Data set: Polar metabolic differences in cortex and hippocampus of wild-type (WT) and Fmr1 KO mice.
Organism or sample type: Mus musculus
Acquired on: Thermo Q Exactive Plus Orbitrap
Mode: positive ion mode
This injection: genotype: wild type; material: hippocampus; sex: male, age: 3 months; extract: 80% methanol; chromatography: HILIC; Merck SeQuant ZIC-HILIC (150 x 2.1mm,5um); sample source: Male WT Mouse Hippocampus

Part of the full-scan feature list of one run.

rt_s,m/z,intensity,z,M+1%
301,307.151,4.6e4,-,-
301,257.149,4.1e4,-,-
303,112.076,1.1e5,-,-
303,111.044,1.1e5,-,-
303,269.124,1.0e5,-,-
303,157.133,9.6e4,-,-
303,118.123,5.7e4,-,-
303,708.510,5.3e4,-,-
303,163.075,4.8e4,-,-
304,137.025,4.5e4,-,-
305,139.098,4.7e5,-,-
305,139.061,2.7e5,-,-
305,137.070,9.3e4,-,-
305,126.091,6.9e4,-,-
305,152.037,6.3e4,-,-
307,137.039,6.5e5,-,-
307,122.035,1.5e5,-,-
307,246.145,8.7e4,-,-
307,120.090,8.5e4,-,-
307,183.101,7.3e4,-,-
307,180.067,5.4e4,-,-
308,137.058,3.2e5,-,-
308,137.035,2.7e5,-,-
308,205.119,2.0e5,-,-
308,120.102,1.1e5,-,-
308,324.216,8.9e4,-,-
308,196.094,8.3e4,-,-
308,286.237,7.5e4,-,-
308,310.176,7.5e4,-,-
308,233.113,7.4e4,-,-
310,110.035,6.7e5,-,-
310,119.035,6.7e5,-,-
310,91.055,3.0e5,-,-
310,240.109,2.6e5,-,-
310,94.040,2.2e5,-,-
310,174.076,1.6e5,-,-
310,177.000,1.4e5,-,-
310,72.045,9.6e4,-,-
310,164.037,9.3e4,-,-
310,186.222,6.8e4,-,-
310,178.086,6.8e4,-,-
311,160.031,4.3e5,-,-
311,228.098,3.3e5,-,-
311,176.005,1.1e5,-,-
311,188.092,1.0e5,-,-
311,364.136,1.0e5,-,-
311,208.098,8.9e4,-,-
311,455.187,8.3e4,-,-
311,95.024,4.4e4,-,-
313,148.097,4.6e5,-,-
313,96.081,3.9e5,-,-
313,181.010,2.5e5,-,-
313,152.071,1.9e5,-,-
313,127.123,1.2e5,-,-
313,224.114,9.3e4,-,-
313,191.164,8.7e4,-,-
313,86.098,8.4e4,-,-
314,137.054,4.4e5,-,-
314,196.181,1.8e5,-,-
314,99.092,7.7e4,-,-
314,126.091,5.5e4,-,-
315,273.084,4.0e5,-,-
315,137.097,1.6e5,-,-
315,160.025,1.4e5,-,-
315,89.108,1.0e5,-,-
315,176.066,7.9e4,-,-
315,236.150,5.8e4,-,-
317,137.063,4.2e5,-,-
317,143.154,1.2e5,-,-
317,178.036,8.3e4,-,-
317,128.953,6.7e4,-,-
318,243.170,3.3e5,-,-
318,182.165,2.0e5,-,-
318,169.097,1.4e5,-,-
318,243.185,1.2e5,-,-
318,209.092,8.8e4,-,-
318,136.995,7.0e4,-,-
318,83.050,5.2e4,-,-
318,105.070,3.5e4,-,-
320,184.081,2.2e5,-,-
321,279.093,3.0e5,-,-
321,688.155,1.8e5,-,-
321,204.159,1.6e5,-,-
321,137.107,7.2e4,-,-
321,109.076,7.1e4,-,-
324,92.037,4.4e5,-,-
324,87.100,2.7e5,-,-
324,428.111,2.1e5,-,-
324,205.116,1.2e5,-,-
324,124.036,9.4e4,-,-
324,204.031,7.2e4,-,-
324,256.263,7.2e4,-,-
325,210.196,2.8e5,-,-
325,241.079,2.7e5,-,-
325,204.174,8.7e4,-,-
327,146.980,7.5e5,-,-
327,279.101,6.2e4,-,-
327,172.146,4.8e4,-,-
330,184.181,2.9e5,-,-
330,131.064,1.3e5,-,-
